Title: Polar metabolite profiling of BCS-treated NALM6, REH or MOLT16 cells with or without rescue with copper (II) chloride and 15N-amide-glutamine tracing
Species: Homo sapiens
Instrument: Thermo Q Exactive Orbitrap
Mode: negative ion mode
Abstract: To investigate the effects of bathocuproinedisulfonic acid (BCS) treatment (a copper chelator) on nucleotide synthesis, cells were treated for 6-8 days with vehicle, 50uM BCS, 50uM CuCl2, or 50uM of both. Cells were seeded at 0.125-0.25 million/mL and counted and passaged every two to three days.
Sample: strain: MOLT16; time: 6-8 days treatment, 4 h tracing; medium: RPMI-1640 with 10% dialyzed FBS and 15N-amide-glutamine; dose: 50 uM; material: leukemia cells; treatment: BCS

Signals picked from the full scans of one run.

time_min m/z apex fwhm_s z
3.40 87.045 2.5e5 20 -
3.40 245.972 2.3e5 3 -
3.40 126.021 2.3e5 35 -
3.40 367.981 2.1e5 8 -
3.40 398.003 2.1e5 10 -
3.40 122.004 1.9e5 15 -
3.40 321.966 1.9e5 22 -
3.40 179.993 1.7e5 22 -
3.40 398.952 1.6e5 4 -
3.42 175.026 1.9e6 23 -
3.42 426.899 2.8e5 9 -
3.42 122.997 2.4e5 13 -
3.42 169.016 1.6e5 6 -
3.45 152.973 1.8e6 44 -
3.45 150.988 7.1e5 36 -
3.45 184.970 2.7e5 6 -
3.45 276.981 2.6e5 19 -
3.45 96.960 2.3e5 25 -
3.45 426.697 2.2e5 7 -
3.47 147.031 3.2e5 72 -
3.47 448.920 3.1e5 19 -
3.50 123.011 2.3e6 13 -
3.50 211.074 8.6e5 25 -
3.50 111.058 4.7e5 17 -
3.50 184.954 3.1e5 9 -
3.50 213.983 2.1e5 32 -
3.50 286.057 2.0e5 19 -
3.50 171.104 1.6e5 6 -
3.50 125.037 1.6e5 6 -
3.52 214.973 5.3e5 15 -
3.52 183.001 4.4e5 9 -
3.52 125.999 2.6e5 13 -
3.52 187.949 1.7e5 12 -
3.54 854.883 2.2e6 13 1
3.54 274.985 2.2e6 32 -
3.54 190.971 6.6e5 17 -
3.54 168.968 6.5e5 38 -
3.54 187.962 4.7e5 19 -
3.54 886.856 4.6e5 16 -
3.54 426.899 4.1e5 7 -
3.54 106.997 3.2e5 15 -
3.54 98.991 2.6e5 4 -
3.54 410.020 1.6e5 3 -
3.57 73.030 1.2e6 15 -
3.57 115.005 6.9e5 22 -
3.57 127.005 5.5e5 16 -
3.57 366.990 3.8e5 7 -
3.57 876.865 3.5e5 17 -
3.57 398.979 3.1e5 7 -
3.57 183.042 2.9e5 25 -
3.57 213.964 2.4e5 9 -
3.57 427.164 2.2e5 7 -
3.57 127.978 2.0e5 6 -
3.57 402.968 1.8e5 4 -
3.57 184.980 1.8e5 12 -
3.59 294.961 1.8e6 18 1
3.59 339.962 1.8e6 3 -
3.59 426.908 1.5e6 14 -
3.59 268.047 1.4e6 5 -
3.59 136.996 1.1e6 79 -
3.59 426.962 9.4e5 4 -
3.59 192.032 8.4e5 26 -
3.59 198.978 8.3e5 20 -
3.59 426.977 5.7e5 6 -
3.59 152.984 4.3e5 13 -
3.59 462.902 4.2e5 4 -
3.59 427.178 4.1e5 9 -
3.59 195.005 4.0e5 35 -
3.59 335.948 3.7e5 9 -
3.59 552.937 3.6e5 7 -
3.59 167.960 3.2e5 10 -
3.59 80.981 3.1e5 7 -
3.59 341.957 2.6e5 4 -
3.59 308.961 2.6e5 17 -
3.59 93.035 2.5e5 13 -
3.59 157.964 2.5e5 16 -
3.59 262.963 2.4e5 4 -
3.59 184.895 2.3e5 16 -
3.59 143.968 2.2e5 13 -
3.59 426.985 2.1e5 10 -
3.59 171.014 1.8e5 7 -
3.62 85.030 4.1e5 25 -
3.62 154.072 3.6e5 12 -
3.62 169.989 2.7e5 15 -
3.62 115.042 2.7e5 16 -
3.62 111.988 2.4e5 16 -
3.62 263.955 1.7e5 10 -
3.64 87.009 8.6e5 29 -
3.64 83.014 4.4e5 16 -
3.64 145.016 4.2e5 25 -
3.64 414.921 2.8e5 32 -
3.64 168.014 2.8e5 10 -
3.66 170.959 2.2e6 46 -
3.66 340.954 1.9e6 6 -
3.66 824.909 1.1e6 16 1
3.66 430.929 1.1e6 13 1
3.66 92.014 6.6e5 26 -
3.66 426.704 6.0e5 3 -
3.66 322.981 5.9e5 6 -
3.66 395.179 4.9e5 4 -
3.66 106.737 4.6e5 16 -
3.66 258.095 4.3e5 6 -
3.66 462.902 3.9e5 7 -
3.66 293.953 3.0e5 14 -
3.66 413.085 2.9e5 6 -
3.66 186.966 2.4e5 7 -
3.66 414.938 2.0e5 12 -
3.69 106.997 7.5e5 9 -
3.69 307.004 3.9e5 6 -
3.69 228.052 2.8e5 4 -
3.71 291.957 2.0e6 39 -
3.71 257.871 9.7e5 7 -
3.71 95.014 3.7e5 16 -
3.71 281.079 3.5e5 9 -
3.71 371.110 2.2e5 33 -
3.71 306.842 1.7e5 4 -
3.74 212.966 1.2e6 29 -
3.74 395.173 1.0e6 3 -
3.74 139.965 7.4e5 25 -
3.74 384.944 7.2e5 3 -
3.74 141.957 7.0e5 28 -
3.74 351.012 6.1e5 10 -
3.74 144.960 5.8e5 19 -
3.74 383.951 5.4e5 23 -
3.74 124.061 3.6e5 12 -
3.74 395.051 2.4e5 4 -
3.74 394.886 2.2e5 6 -
3.76 87.885 8.1e5 9 -
3.76 290.958 5.5e5 28 -
3.76 109.985 4.6e5 17 -
3.76 242.005 3.3e5 5 -
3.79 94.996 1.8e6 16 -
3.79 153.008 1.3e6 41 -
3.79 167.990 1.1e6 48 -
3.79 194.012 8.9e5 22 -
3.79 812.921 7.7e5 9 -
3.79 307.004 6.5e5 6 -
3.79 168.014 6.4e5 6 -
3.79 231.955 5.1e5 9 -
3.79 277.990 4.1e5 6 -
3.79 259.964 3.7e5 6 -
3.81 128.966 1.6e6 42 -
3.81 123.017 1.6e6 14 -
3.81 109.989 5.7e5 12 -
3.81 113.962 5.1e5 25 -
3.81 152.940 4.1e5 19 -
3.83 87.885 1.6e6 13 -
3.83 261.959 1.3e6 27 -
3.83 156.967 1.1e6 26 -
3.83 443.096 7.6e5 55 -
3.83 87.997 5.8e5 12 -
3.83 259.094 4.5e5 4 -
3.85 310.978 3.2e5 12 -
3.86 230.947 1.6e6 35 -
3.86 183.001 1.5e6 6 -
3.86 153.989 1.3e6 16 -
3.86 198.015 6.2e5 12 -
3.86 126.988 6.1e5 9 -
3.86 275.012 3.8e5 6 -
3.88 136.061 1.3e6 12 -
3.88 127.973 1.1e6 30 -
3.88 198.987 7.2e5 6 -
3.88 367.007 6.5e5 9 -
3.88 151.995 6.5e5 9 -
3.88 257.936 6.1e5 6 -
3.90 395.181 1.3e6 6 -
3.91 106.042 1.6e6 12 -
3.91 183.079 8.0e5 12 -
3.91 291.950 6.3e5 6 -
3.91 259.869 5.2e5 6 -
3.93 136.006 2.3e6 36 -
3.93 185.962 1.1e6 35 -
3.93 229.999 7.9e5 7 -
3.93 152.940 6.3e5 9 -
3.95 261.222 4.2e5 12 -
3.95 794.937 1.7e6 13 -
3.95 277.990 1.6e6 9 -
3.95 202.988 1.3e6 6 -
3.95 168.047 1.0e6 9 -
3.95 154.995 9.7e5 13 -
3.95 258.016 9.6e5 10 -
3.95 259.966 6.1e5 5 -
3.97 306.843 7.2e5 9 -
3.98 138.982 1.6e6 10 -
3.98 255.063 1.6e6 16 -
3.98 152.984 1.4e6 12 -
3.98 154.996 1.3e6 23 -
3.98 257.956 1.2e6 4 -
3.98 257.952 1.0e6 11 -
4.00 202.015 1.1e6 10 -
4.00 395.015 7.8e5 11 -
4.02 307.004 1.9e6 10 -
4.02 416.948 1.0e6 35 -
4.02 274.001 7.4e5 6 -
4.03 258.999 1.5e6 8 -
4.03 286.972 7.9e5 10 -
4.03 260.089 6.9e5 3 -
4.03 236.969 4.3e5 4 -
4.05 114.970 2.2e6 55 -
4.05 150.003 1.5e6 6 -
